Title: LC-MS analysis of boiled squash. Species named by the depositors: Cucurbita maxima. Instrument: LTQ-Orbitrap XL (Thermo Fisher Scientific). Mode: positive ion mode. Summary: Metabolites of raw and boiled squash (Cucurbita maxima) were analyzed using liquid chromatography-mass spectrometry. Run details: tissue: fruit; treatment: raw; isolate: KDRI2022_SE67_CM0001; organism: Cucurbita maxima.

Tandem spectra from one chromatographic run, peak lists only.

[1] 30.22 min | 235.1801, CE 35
86.0499 Th, 100.0
87.1861 Th, 4.8

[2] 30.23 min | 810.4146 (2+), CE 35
666.0678 Th, 23.9
679.8392 Th, 55.3
680.5339 Th, 44.8
722.6330 Th, 23.1
736.3632 Th, 100.0
737.0299 Th, 81.0
788.5428 Th, 15.0
1164.5151 Th, 29.2
1165.5546 Th, 18.6
1221.5664 Th, 14.7

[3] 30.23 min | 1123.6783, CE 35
863.4600 Th, 2.2
898.6128 Th, 1.7
948.6434 Th, 1.2
994.5121 Th, 8.3
1037.6252 Th, 4.3
1061.7628 Th, 1.4
1065.5876 Th, 100.0
1066.4839 Th, 2.5
1095.5931 Th, 3.3
1105.5962 Th, 23.7

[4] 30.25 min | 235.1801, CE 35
86.0431 Th, 100.0
87.0893 Th, 5.5

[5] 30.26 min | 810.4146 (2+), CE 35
679.7657 Th, 32.5
680.4971 Th, 32.1
722.5648 Th, 13.3
736.6268 Th, 100.0
737.4351 Th, 15.9
788.2484 Th, 16.1
1065.4426 Th, 10.7
1164.4468 Th, 20.5
1165.5315 Th, 12.0
1221.4569 Th, 9.6

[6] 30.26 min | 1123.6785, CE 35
863.5490 Th, 2.5
898.5984 Th, 1.9
948.5913 Th, 1.5
994.5330 Th, 7.5
1037.5610 Th, 3.4
1061.6240 Th, 1.6
1065.6125 Th, 100.0
1066.6224 Th, 1.6
1095.5613 Th, 4.0
1105.6230 Th, 26.3

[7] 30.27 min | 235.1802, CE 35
86.0574 Th, 100.0
87.0528 Th, 5.2

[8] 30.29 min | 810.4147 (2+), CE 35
666.0485 Th, 13.3
679.7852 Th, 31.3
680.5345 Th, 34.4
722.6346 Th, 12.7
736.5693 Th, 100.0
737.5269 Th, 12.4
788.1168 Th, 17.7
1164.5579 Th, 19.5
1165.5577 Th, 13.6
1221.5121 Th, 8.2

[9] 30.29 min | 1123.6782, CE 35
863.4126 Th, 3.0
898.5485 Th, 1.6
948.5637 Th, 1.5
994.5372 Th, 6.9
1037.6512 Th, 4.3
1061.8038 Th, 1.3
1065.5620 Th, 100.0
1066.6849 Th, 2.0
1095.6555 Th, 3.2
1105.5947 Th, 24.9

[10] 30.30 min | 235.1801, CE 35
86.0096 Th, 100.0
87.0370 Th, 6.4

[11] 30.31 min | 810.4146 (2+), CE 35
679.8177 Th, 34.9
680.5891 Th, 26.9
722.6960 Th, 14.4
736.5889 Th, 100.0
737.5046 Th, 9.6
788.5554 Th, 9.0
793.5370 Th, 9.7
1065.3909 Th, 8.9
1164.5603 Th, 18.1
1221.5883 Th, 9.3

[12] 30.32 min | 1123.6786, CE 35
863.4556 Th, 2.4
898.5026 Th, 1.5
948.6213 Th, 1.4
994.5613 Th, 7.4
1037.6821 Th, 4.5
1061.7036 Th, 1.7
1065.5714 Th, 100.0
1066.5032 Th, 1.8
1095.5872 Th, 3.6
1105.5873 Th, 24.9

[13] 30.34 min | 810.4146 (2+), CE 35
665.8481 Th, 9.4
679.7918 Th, 29.9
680.3925 Th, 23.8
681.0677 Th, 7.8
722.5902 Th, 12.5
736.5699 Th, 100.0
737.4919 Th, 12.5
788.1414 Th, 16.1
1164.5452 Th, 17.0
1165.5499 Th, 11.1

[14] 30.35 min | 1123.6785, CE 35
863.6027 Th, 2.5
898.6438 Th, 1.6
948.5785 Th, 1.1
994.5905 Th, 6.5
1037.6506 Th, 4.6
1061.7437 Th, 1.5
1065.5590 Th, 100.0
1066.4491 Th, 2.1
1095.5714 Th, 3.5
1105.6136 Th, 24.4

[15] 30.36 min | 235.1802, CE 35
86.0443 Th, 100.0
87.0423 Th, 4.3

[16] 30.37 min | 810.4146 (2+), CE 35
666.1176 Th, 12.3
679.8511 Th, 31.2
680.5771 Th, 26.3
722.6386 Th, 14.9
736.5720 Th, 100.0
737.4801 Th, 11.5
788.1168 Th, 16.2
1065.4269 Th, 9.0
1164.4814 Th, 20.8
1165.5569 Th, 13.0

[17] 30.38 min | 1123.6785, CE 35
863.5380 Th, 2.9
898.5380 Th, 1.9
948.6667 Th, 1.5
994.5413 Th, 7.8
1037.6213 Th, 4.7
1061.6838 Th, 1.5
1065.5706 Th, 100.0
1066.5923 Th, 1.6
1095.6138 Th, 3.8
1105.6309 Th, 23.8

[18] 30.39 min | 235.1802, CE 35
86.0544 Th, 100.0
87.1258 Th, 5.2

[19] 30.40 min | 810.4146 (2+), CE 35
666.1361 Th, 15.7
679.8071 Th, 32.8
680.6026 Th, 29.6
722.6599 Th, 12.2
736.5670 Th, 100.0
737.5098 Th, 15.4
788.0840 Th, 17.3
1164.5410 Th, 21.1
1165.5613 Th, 10.0
1221.6067 Th, 9.4

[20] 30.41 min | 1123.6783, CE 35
863.4305 Th, 2.9
898.5001 Th, 1.7
948.5912 Th, 1.6
994.5870 Th, 7.2
1037.6221 Th, 4.3
1061.7156 Th, 1.6
1065.6155 Th, 100.0
1066.5626 Th, 1.7
1095.6790 Th, 3.4
1105.6266 Th, 23.8

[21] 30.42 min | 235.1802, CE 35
86.0145 Th, 100.0
87.1346 Th, 5.7

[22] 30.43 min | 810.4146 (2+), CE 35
679.8907 Th, 50.7
680.5362 Th, 42.7
722.6033 Th, 23.4
736.3870 Th, 100.0
737.0588 Th, 82.7
787.9035 Th, 15.4
1065.4143 Th, 16.2
1164.4612 Th, 28.8
1165.5334 Th, 16.4
1221.4480 Th, 15.2

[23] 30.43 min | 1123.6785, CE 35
863.4850 Th, 2.8
898.6892 Th, 1.6
948.5455 Th, 1.5
994.5701 Th, 7.2
1037.6099 Th, 4.3
1061.6719 Th, 1.7
1065.6101 Th, 100.0
1066.5468 Th, 1.6
1095.6204 Th, 2.8
1105.6506 Th, 25.1

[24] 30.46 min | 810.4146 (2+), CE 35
666.1031 Th, 26.3
680.0800 Th, 87.8
681.0505 Th, 15.4
723.1479 Th, 14.9
736.3224 Th, 100.0
737.0745 Th, 86.0
787.8484 Th, 15.0
788.5753 Th, 15.6
1164.5442 Th, 28.0
1165.4918 Th, 22.0

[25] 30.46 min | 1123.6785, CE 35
863.5486 Th, 2.8
898.5209 Th, 1.5
948.6327 Th, 1.5
994.5338 Th, 6.8
1037.5918 Th, 4.6
1061.6896 Th, 1.5
1065.6045 Th, 100.0
1066.5789 Th, 2.2
1095.5782 Th, 3.7
1105.6339 Th, 24.4

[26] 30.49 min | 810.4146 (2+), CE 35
666.0565 Th, 22.5
679.8192 Th, 57.1
680.5421 Th, 44.7
722.6069 Th, 22.5
736.3372 Th, 100.0
737.0620 Th, 84.1
788.5158 Th, 16.6
1164.4774 Th, 37.3
1165.5181 Th, 18.8
1221.4869 Th, 14.8

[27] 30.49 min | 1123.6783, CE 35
863.4951 Th, 2.6
898.5913 Th, 1.8
948.6230 Th, 1.4
994.5461 Th, 7.7
1037.5952 Th, 4.6
1061.6986 Th, 1.7
1065.6183 Th, 100.0
1066.6157 Th, 1.5
1095.5845 Th, 3.3
1105.5914 Th, 24.9

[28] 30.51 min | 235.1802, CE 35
86.0255 Th, 100.0
87.0587 Th, 5.3

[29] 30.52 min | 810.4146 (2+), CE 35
666.0220 Th, 26.6
679.9937 Th, 96.4
722.5522 Th, 23.6
736.2742 Th, 95.4
737.0306 Th, 100.0
788.0614 Th, 25.1
1065.4069 Th, 14.2
1164.4854 Th, 32.2
1165.5087 Th, 18.9
1221.4724 Th, 14.8

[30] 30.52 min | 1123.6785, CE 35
863.5901 Th, 2.5
898.5945 Th, 1.6
948.6288 Th, 1.6
994.5728 Th, 7.9
1037.6343 Th, 3.9
1061.6230 Th, 1.6
1065.5757 Th, 100.0
1066.6854 Th, 2.7
1095.6027 Th, 4.1
1105.6377 Th, 23.5
